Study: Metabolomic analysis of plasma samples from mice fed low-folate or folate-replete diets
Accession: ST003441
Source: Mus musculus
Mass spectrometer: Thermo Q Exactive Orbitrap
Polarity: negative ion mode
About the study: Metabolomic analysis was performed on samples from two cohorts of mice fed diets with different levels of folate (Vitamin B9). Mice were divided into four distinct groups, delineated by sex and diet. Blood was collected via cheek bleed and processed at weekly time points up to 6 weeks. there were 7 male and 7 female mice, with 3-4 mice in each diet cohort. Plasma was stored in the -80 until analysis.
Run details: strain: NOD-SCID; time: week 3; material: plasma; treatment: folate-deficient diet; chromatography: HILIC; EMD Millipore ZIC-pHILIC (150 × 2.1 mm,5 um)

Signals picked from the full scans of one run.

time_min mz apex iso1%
12.35 238.880 9.8e4 -
12.35 316.862 8.9e4 -
12.35 254.904 8.2e4 -
12.35 396.826 8.1e4 -
12.35 156.927 7.7e4 -
12.35 414.821 6.9e4 -
12.35 280.891 6.8e4 -
12.35 570.742 5.1e4 -
12.35 185.893 4.7e4 -
12.35 178.913 4.4e4 -
12.35 256.891 3.9e4 -
12.35 351.039 3.5e4 -
12.35 356.834 3.3e4 -
12.35 237.884 3.1e4 -
12.37 85.030 2.4e5 -
12.37 338.855 1.4e5 -
12.37 292.895 1.4e5 -
12.37 276.877 1.4e5 -
12.37 406.016 1.3e5 -
12.37 450.790 1.1e5 -
12.37 472.783 9.1e4 -
12.37 217.909 7.9e4 -
12.37 547.947 5.2e4 -
12.37 525.966 5.1e4 -
12.37 259.840 4.4e4 -
12.37 592.733 3.8e4 -
12.39 314.865 3.5e5 -
12.39 434.814 1.8e5 -
12.39 352.834 1.4e5 -
12.39 136.940 7.3e4 -
12.39 358.869 5.6e4 -
12.39 554.765 5.4e4 -
12.39 236.894 4.5e4 -
12.39 122.025 3.7e4 -
12.39 180.982 3.7e4 -
12.39 330.852 3.6e4 -
12.39 332.838 3.5e4 -
12.39 142.981 3.3e4 -
12.41 125.900 2.5e5 -
12.41 216.898 8.9e4 -
12.41 116.935 7.8e4 -
12.41 458.804 7.3e4 -
12.41 427.998 6.6e4 -
12.41 218.914 6.5e4 -
12.41 436.811 6.1e4 -
12.41 412.842 5.3e4 -
12.41 140.967 5.0e4 -
12.41 294.765 4.4e4 -
12.43 87.009 3.1e5 -
12.43 194.869 1.7e5 -
12.43 182.965 1.2e5 -
12.43 312.933 7.9e4 -
12.43 371.067 4.9e4 -
12.43 374.900 4.8e4 -
12.43 217.948 4.3e4 -
12.43 185.082 4.1e4 -
12.43 169.124 4.0e4 -
12.43 336.848 3.9e4 -
12.45 288.988 2.7e5 -
12.45 391.033 9.6e4 -
12.45 256.978 9.1e4 -
12.45 296.974 6.8e4 -
12.45 408.924 4.4e4 -
12.45 184.962 3.6e4 -
12.45 279.953 3.2e4 -
12.45 181.088 3.2e4 -
12.46 260.873 8.0e4 -
12.46 432.938 6.1e4 -
12.46 310.957 5.9e4 -
12.46 430.919 5.0e4 -
12.46 276.847 3.3e4 -
12.48 450.949 3.4e5 30
12.48 310.970 2.3e5 10
12.48 158.935 1.2e5 -
12.48 449.953 1.1e5 -
12.48 216.919 9.0e4 -
12.48 154.999 7.7e4 -
12.48 332.951 7.3e4 -
12.48 332.939 6.4e4 -
12.48 224.907 5.1e4 -
12.48 288.919 4.1e4 -
12.48 145.000 3.7e4 -
12.48 238.901 3.6e4 -
12.48 206.946 3.6e4 -
12.48 354.921 3.2e4 -
12.50 212.990 2.3e5 19
12.50 126.989 1.2e5 -
12.50 217.017 8.4e4 -
12.50 236.912 6.3e4 -
12.50 405.030 6.0e4 -
12.50 155.108 4.2e4 -
12.50 354.933 4.2e4 -
12.50 405.017 3.6e4 -
12.50 274.897 3.6e4 -
12.50 336.869 3.4e4 -
12.50 130.999 3.2e4 -
12.52 147.030 3.1e5 7
12.52 231.000 1.9e5 -
12.52 213.002 1.7e5 -
12.52 189.125 1.1e5 -
12.52 169.000 5.5e4 -
12.52 246.978 4.8e4 -
12.52 228.976 4.1e4 -
12.52 127.040 3.0e4 -
12.54 154.948 3.1e5 -
12.54 191.027 2.0e5 -
12.54 191.091 1.5e5 -
12.54 234.984 1.4e5 -
12.54 310.979 6.6e4 -
12.54 191.038 4.9e4 -
12.54 332.961 4.8e4 -
12.54 250.987 4.7e4 -
12.54 145.124 3.7e4 -
12.56 252.982 9.8e4 -
12.56 191.094 5.4e4 -
12.56 190.990 4.8e4 -
12.56 118.952 4.5e4 -
12.56 211.107 3.5e4 -
12.56 199.098 3.2e4 -
12.56 88.004 3.1e4 -
12.56 242.962 3.1e4 -
12.58 157.015 1.7e5 -
12.58 190.952 7.5e4 -
12.58 190.946 4.2e4 -
12.58 367.062 3.4e4 -
12.58 250.958 3.1e4 -
12.60 205.036 3.2e5 8
12.60 214.970 4.4e4 -
12.62 112.012 1.6e5 -
12.62 78.959 1.1e5 -
12.62 308.058 5.6e4 -
12.62 171.075 3.8e4 -
12.62 284.268 3.4e4 -
12.62 871.595 3.1e4 -
12.64 105.936 2.0e5 -
12.64 285.155 8.3e4 -
12.64 251.042 5.3e4 -
12.64 338.888 4.0e4 -
12.64 251.032 3.8e4 -
12.64 99.045 3.2e4 -
12.66 187.025 6.3e4 -
12.66 257.925 6.0e4 -
12.68 305.048 1.3e5 -
12.68 158.944 4.7e4 -
12.68 94.977 3.1e4 -
12.70 211.098 3.9e4 -
12.72 78.959 8.8e4 -
12.74 174.947 1.5e5 -
12.80 336.899 1.9e5 -
12.80 252.925 5.7e4 -
12.82 78.959 8.9e4 -
12.82 196.929 5.6e4 -
12.86 396.866 5.2e4 -
12.86 156.067 3.1e4 -
12.88 194.906 1.0e5 -
12.88 154.999 6.3e4 -
12.88 224.916 5.5e4 -
12.90 159.114 4.3e4 -
12.92 117.020 1.3e5 -
12.92 337.899 4.7e4 -
12.92 265.148 3.9e4 -
12.92 134.961 3.7e4 -
12.94 286.912 5.3e4 -
12.94 467.142 3.8e4 -
12.94 411.091 3.6e4 -
12.94 286.014 3.5e4 -
12.94 474.843 3.1e4 -
13.00 293.892 6.3e4 -
13.00 259.921 4.6e4 -
13.02 170.997 2.2e5 -
13.02 139.007 2.0e5 -
13.02 310.903 1.8e5 -
13.02 208.935 1.1e5 -
13.02 210.932 4.8e4 -
13.02 306.077 4.7e4 -
13.02 311.902 3.8e4 -
13.02 484.880 3.5e4 -
13.04 173.958 3.0e5 -
13.04 292.892 2.8e5 -
13.04 258.921 2.2e5 -
13.04 156.944 1.3e5 -
13.04 228.932 1.1e5 -
13.04 234.914 8.2e4 -
13.04 370.870 7.5e4 -
13.04 154.063 6.1e4 -
13.04 235.954 3.2e4 -
13.06 116.929 5.7e4 -
13.08 155.947 1.3e5 -
13.08 335.903 4.8e4 -
13.10 244.906 4.6e4 -
13.10 174.962 4.0e4 -
13.10 294.889 3.8e4 -
13.12 174.955 1.9e5 -
13.12 233.925 1.1e5 -
13.12 358.881 7.8e4 -
13.12 78.959 7.2e4 -
13.12 234.922 7.1e4 -
13.12 156.955 5.7e4 -
13.16 80.965 2.5e5 -
13.18 96.970 2.7e5 -
13.18 234.933 3.1e4 -
13.20 180.959 6.1e4 -
13.20 312.012 3.3e4 -
13.22 236.106 5.6e4 -
13.26 276.932 9.6e4 -
13.28 222.916 6.5e4 -
13.28 246.930 3.8e4 -
13.28 235.122 3.6e4 -
13.28 380.863 3.3e4 -
13.30 262.908 3.1e4 -
13.32 381.204 4.1e4 -
13.36 80.965 2.1e5 -
13.38 238.871 3.4e4 -
13.38 234.873 3.2e4 -
13.40 240.871 5.6e4 -
13.42 386.034 1.0e5 11
13.42 237.872 3.7e4 -
13.42 389.038 3.7e4 -
13.44 121.030 2.5e5 -
13.52 121.030 2.5e5 -
13.57 146.102 1.1e5 -
13.59 265.057 1.0e5 -
13.59 291.056 8.4e4 -
13.61 185.091 1.7e5 10
13.61 269.074 3.9e4 -
13.61 243.082 3.4e4 -
13.63 219.067 5.6e4 -
13.63 181.060 3.6e4 -
13.63 287.040 3.5e4 -
13.63 353.179 3.3e4 -
13.65 115.077 2.0e5 -
13.65 203.089 8.1e4 -
13.65 96.009 4.1e4 -
13.65 251.063 3.8e4 -
13.65 229.081 3.1e4 -
13.67 153.113 1.5e5 -
13.69 121.030 2.4e5 -
13.71 357.028 4.0e4 -
13.73 313.186 3.2e5 13
13.73 321.201 6.1e4 -
13.73 285.039 4.0e4 -
13.77 319.064 1.4e5 -
13.83 121.030 2.5e5 -
13.95 96.978 1.4e5 -
14.03 125.900 6.5e4 -
14.07 341.193 9.4e4 12
14.07 279.069 4.3e4 -
14.07 317.025 3.6e4 -
14.09 211.061 5.9e4 -
14.09 455.015 3.5e4 -
14.11 178.060 3.3e5 -
14.11 237.125 3.2e5 -
14.11 293.064 8.1e4 -
14.11 174.102 7.1e4 -
14.11 347.217 5.0e4 -
14.11 362.149 4.8e4 -
14.11 295.034 3.2e4 -
14.13 80.965 2.4e5 -
14.13 213.085 4.2e4 -
14.15 369.199 3.5e5 12
14.15 293.176 3.2e5 -
14.15 235.079 2.2e5 -
14.15 384.193 8.4e4 18
14.15 391.181 7.5e4 -
14.15 140.983 7.3e4 -
14.15 187.071 6.1e4 -
14.15 253.077 4.4e4 -
14.17 138.094 2.4e5 -
14.17 379.207 1.5e5 -
14.17 156.078 1.4e5 -
14.17 301.051 1.1e5 -
14.17 229.062 5.1e4 -
14.17 521.328 3.8e4 -
14.19 205.095 1.3e5 -
14.19 173.099 3.5e4 -
14.19 251.053 3.3e4 -
14.21 182.110 5.5e4 -
14.23 80.965 2.4e5 -
14.27 245.088 4.6e4 -
14.35 114.936 8.6e4 -
14.35 94.993 7.8e4 -
14.35 238.128 4.7e4 -
14.37 294.180 7.5e4 -
14.58 114.936 8.7e4 -
14.58 234.933 4.5e4 -
14.70 74.994 4.2e4 -
14.72 80.965 2.4e5 -
14.80 125.900 7.0e4 -
14.84 78.959 4.3e4 -
14.90 280.904 7.4e4 -
14.92 221.155 4.5e4 -
14.94 196.977 4.0e4 -
14.98 125.900 8.0e4 -
15.02 358.881 8.5e4 -
15.02 206.047 8.2e4 -
15.06 195.906 7.9e4 -
15.06 117.929 3.8e4 -
15.14 165.093 6.3e4 -
15.29 298.914 1.1e5 -
15.29 125.900 5.5e4 -
15.33 80.965 2.2e5 -
15.37 134.961 3.8e4 -
15.41 194.940 1.2e5 -
15.49 80.965 2.4e5 -
15.49 90.972 1.3e5 -
15.49 114.936 8.6e4 -
15.51 139.007 1.4e5 -
15.55 220.937 7.6e4 -
15.55 380.864 4.0e4 -
15.67 80.965 2.3e5 -
15.67 139.007 1.7e5 5
15.67 78.959 3.9e4 -
15.73 293.892 5.7e4 -
15.75 406.904 2.1e5 21
15.75 336.899 1.8e5 23
15.75 378.844 3.3e4 -
15.77 282.856 1.1e5 -
15.79 260.874 2.5e5 -
15.79 158.926 9.9e4 -
15.79 254.982 8.7e4 -
15.79 370.870 6.1e4 -
15.81 335.903 4.6e4 -
15.81 118.942 4.1e4 -
15.85 484.881 5.0e4 -
15.85 396.866 4.0e4 34
15.85 340.841 3.9e4 -
15.85 467.142 3.8e4 -
15.85 408.901 3.2e4 -
15.87 318.859 1.5e5 -
15.89 139.007 2.1e5 -
15.89 140.966 5.6e4 -
15.91 272.884 1.0e5 -
15.91 135.945 3.8e4 -
15.91 350.861 3.1e4 -
15.93 292.892 2.6e5 -
15.93 311.902 3.8e4 -
15.96 208.935 7.8e4 -
16.00 265.149 3.6e4 -
16.02 329.925 3.3e4 -
16.04 210.932 3.8e4 -
16.06 156.955 7.5e4 -
16.08 139.007 2.1e5 -
16.08 94.993 1.2e5 -
16.10 173.046 3.3e4 -
16.12 294.889 3.7e4 -
16.12 398.874 3.7e4 -
16.12 398.825 3.5e4 -
16.18 78.959 3.2e4 -
16.20 310.903 1.6e5 -
16.28 313.932 3.7e4 -
16.30 80.965 2.2e5 -
16.30 286.913 4.2e4 -
16.34 320.896 7.6e4 -
16.36 297.918 3.4e4 -
16.40 80.965 2.0e5 -
16.40 174.963 5.1e4 -
16.42 78.959 3.1e4 -
16.44 233.925 1.5e5 -
16.50 156.952 3.7e4 -
16.54 80.965 2.1e5 -
16.54 392.865 5.8e4 -
16.56 139.007 2.1e5 -
16.58 95.980 1.9e5 -
16.58 194.869 7.9e4 -
16.60 116.929 2.1e5 -
16.60 250.948 1.1e5 -
16.60 414.847 5.0e4 -
16.66 174.955 2.3e5 -
16.68 328.926 1.6e5 -
16.72 234.922 9.3e4 -
16.81 80.965 2.1e5 -
16.87 121.030 2.3e5 -
16.89 173.958 3.3e5 -
16.89 116.929 2.1e5 -
16.89 170.997 2.0e5 -
16.89 156.944 1.7e5 -
16.89 314.887 1.0e5 17
16.91 155.947 1.7e5 -
16.93 80.965 2.3e5 -
16.93 132.868 3.6e4 -
16.95 94.993 1.4e5 -
17.01 100.986 1.4e5 -
17.03 214.833 4.4e4 -
17.05 205.833 4.3e4 -
17.09 420.856 4.0e4 -
17.09 138.942 3.7e4 -
17.11 180.959 1.0e5 -
17.17 254.920 7.3e4 -
17.19 80.965 2.1e5 -
17.25 94.993 1.6e5 -
17.27 212.835 4.4e4 -
17.31 222.916 1.1e5 -
17.35 154.960 7.3e4 -
17.41 122.968 1.9e5 -
17.41 336.869 4.0e4 -
17.43 172.970 6.3e4 -
17.49 80.965 2.1e5 -
17.49 116.960 4.4e4 -
17.49 290.030 3.5e4 -
17.49 260.929 3.1e4 -
